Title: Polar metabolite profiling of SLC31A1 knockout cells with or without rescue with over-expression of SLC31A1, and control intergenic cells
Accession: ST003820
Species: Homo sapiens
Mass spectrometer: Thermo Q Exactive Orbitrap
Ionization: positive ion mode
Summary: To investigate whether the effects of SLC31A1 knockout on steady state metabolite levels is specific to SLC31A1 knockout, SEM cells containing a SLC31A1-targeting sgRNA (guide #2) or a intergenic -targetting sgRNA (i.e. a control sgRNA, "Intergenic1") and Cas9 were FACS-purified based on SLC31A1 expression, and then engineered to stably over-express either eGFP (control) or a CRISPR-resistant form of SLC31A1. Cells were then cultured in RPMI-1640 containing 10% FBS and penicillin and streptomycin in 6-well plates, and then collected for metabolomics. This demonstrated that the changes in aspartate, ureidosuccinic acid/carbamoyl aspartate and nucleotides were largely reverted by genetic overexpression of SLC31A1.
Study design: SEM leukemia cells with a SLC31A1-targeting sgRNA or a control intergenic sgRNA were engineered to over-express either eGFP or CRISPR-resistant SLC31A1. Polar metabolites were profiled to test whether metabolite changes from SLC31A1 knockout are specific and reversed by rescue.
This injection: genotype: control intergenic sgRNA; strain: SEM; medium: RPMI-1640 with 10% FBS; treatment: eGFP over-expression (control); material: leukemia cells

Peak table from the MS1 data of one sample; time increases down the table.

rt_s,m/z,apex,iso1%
412,136.087,1.1e6,-
412,151.098,1.0e6,-
412,127.087,1.0e6,-
412,172.116,9.6e5,-
412,110.071,8.2e5,-
412,137.071,8.1e5,-
412,196.108,7.9e5,-
412,215.139,7.8e5,-
412,852.890,7.6e5,-
412,232.129,7.5e5,-
412,109.063,7.4e5,-
412,214.118,7.3e5,-
412,148.087,7.2e5,-
412,309.065,6.9e5,-
412,335.106,6.7e5,19
412,142.097,6.5e5,-
412,459.976,6.5e5,-
412,122.071,6.5e5,-
412,184.108,6.3e5,-
412,123.066,6.2e5,-
412,126.066,6.2e5,-
412,129.105,6.2e5,-
412,126.103,5.7e5,-
412,226.119,5.4e5,-
412,179.093,5.4e5,-
412,193.108,5.2e5,-
412,197.092,4.8e5,-
412,175.098,4.6e5,-
412,244.129,4.6e5,-
412,165.113,4.4e5,-
412,109.076,4.2e5,-
412,245.113,3.9e5,-
412,149.082,3.8e5,-
412,630.050,3.5e5,-
412,212.103,3.4e5,-
412,101.107,3.4e5,-
412,207.047,3.4e5,-
412,202.108,3.3e5,-
412,858.898,3.2e5,-
412,167.081,3.0e5,-
412,169.097,2.9e5,-
412,295.049,2.8e5,-
412,160.108,2.6e5,-
412,147.984,2.2e5,-
412,179.081,2.2e5,-
412,231.124,1.9e5,-
412,153.102,1.9e5,-
413,203.103,2.1e6,11
413,198.087,1.3e6,-
413,227.102,8.9e5,-
413,413.142,3.8e5,-
413,286.105,3.2e5,-
413,417.246,1.8e5,-
415,241.079,2.5e6,-
415,239.106,2.5e6,7
415,204.044,2.3e6,-
415,165.051,2.2e6,6
415,164.092,1.9e6,-
415,458.125,1.2e6,-
415,267.109,1.0e6,-
415,229.155,6.1e5,-
415,261.121,5.2e5,-
415,186.087,5.0e5,-
415,199.001,4.7e5,-
415,433.139,3.4e5,-
415,181.028,3.2e5,-
415,280.139,3.2e5,-
415,237.087,2.7e5,-
415,257.053,2.5e5,-
415,173.165,2.4e5,-
415,198.112,2.3e5,-
415,245.149,2.2e5,-
415,89.107,2.1e5,-
415,383.151,1.8e5,-
417,201.087,2.2e6,8
417,144.065,2.2e6,-
417,253.129,1.7e6,-
417,371.193,1.6e6,19
417,261.088,1.2e6,-
417,213.087,1.1e6,-
417,653.104,9.8e5,33
417,230.113,8.6e5,-
417,806.941,6.0e5,-
417,242.113,4.7e5,-
417,367.198,4.7e5,-
417,238.074,4.1e5,-
417,268.090,3.9e5,-
417,277.062,3.8e5,-
417,230.066,3.7e5,-
417,267.098,3.6e5,-
417,370.016,3.3e5,-
417,181.061,3.3e5,-
417,244.088,2.8e5,-
417,374.024,2.7e5,-
417,74.024,2.7e5,-
417,194.102,2.6e5,-
417,240.098,2.6e5,-
417,246.108,2.5e5,-
417,216.087,2.4e5,-
417,271.092,2.1e5,-
417,232.082,1.9e5,-
417,186.040,1.9e5,-
417,131.118,1.6e5,-
417,216.196,1.6e5,-
417,247.201,1.5e5,-
418,234.077,2.5e6,7
418,559.999,1.7e6,28
418,228.098,1.6e6,-
418,227.064,1.5e6,-
418,209.067,1.2e6,-
418,280.090,1.2e6,-
418,148.050,1.2e6,-
418,172.060,1.0e6,-
418,245.077,9.8e5,-
418,258.108,9.6e5,-
418,169.061,9.5e5,-
418,165.027,9.3e5,-
418,153.066,9.0e5,-
418,119.016,8.8e5,-
418,245.993,8.6e5,-
418,192.087,8.4e5,-
418,410.969,7.8e5,-
418,229.082,7.6e5,-
418,208.064,6.9e5,-
418,776.968,6.7e5,-
418,135.055,6.2e5,-
418,186.076,6.1e5,-
418,388.987,6.0e5,-
418,107.060,5.9e5,-
418,293.023,5.6e5,-
418,160.097,5.5e5,-
418,214.082,5.3e5,-
418,488.006,4.9e5,-
418,284.113,4.5e5,-
418,250.051,4.5e5,-
418,492.961,4.5e5,-
418,84.044,4.2e5,-
418,180.077,4.2e5,-
418,247.992,4.0e5,-
418,138.055,3.8e5,-
418,243.097,3.7e5,-
418,327.166,3.4e5,-
418,229.998,3.4e5,-
418,336.065,3.3e5,-
418,226.082,3.3e5,-
418,367.006,3.2e5,-
418,220.082,3.1e5,-
418,226.071,2.7e5,-
418,188.092,2.7e5,-
418,149.076,2.7e5,-
418,142.086,2.6e5,-
418,184.060,2.6e5,-
418,149.071,2.6e5,-
418,254.073,2.6e5,-
418,170.081,2.4e5,-
418,136.043,2.3e5,-
418,128.047,2.2e5,-
418,158.027,2.2e5,-
418,430.001,2.1e5,-
418,216.098,2.1e5,-
418,256.093,2.1e5,-
418,184.144,2.1e5,-
418,260.009,2.1e5,-
418,79.029,1.9e5,-
418,217.155,1.7e5,-
418,195.076,1.7e5,-
420,261.144,2.2e6,10
420,121.040,1.9e6,-
420,215.066,1.5e6,-
420,185.056,1.3e6,-
420,217.118,1.2e6,-
420,231.097,1.2e6,-
420,129.102,1.0e6,-
420,154.050,9.3e5,-
420,194.118,8.5e5,-
420,205.082,8.4e5,-
420,176.038,6.1e5,-
420,183.077,5.9e5,-
420,156.077,5.1e5,-
420,196.072,4.9e5,-
420,288.203,4.9e5,-
420,341.182,4.8e5,-
420,188.055,3.9e5,-
420,202.071,3.7e5,-
420,222.097,3.6e5,-
420,231.061,3.6e5,-
420,140.047,3.5e5,-
420,284.160,3.5e5,-
420,144.042,3.4e5,-
420,144.102,3.0e5,-
420,175.071,3.0e5,-
420,126.055,2.8e5,-
420,206.066,2.8e5,-
420,259.092,2.8e5,-
420,244.081,2.5e5,-
420,168.011,2.4e5,-
420,170.056,2.3e5,-
420,160.060,2.3e5,-
420,171.040,2.2e5,-
420,128.071,2.0e5,-
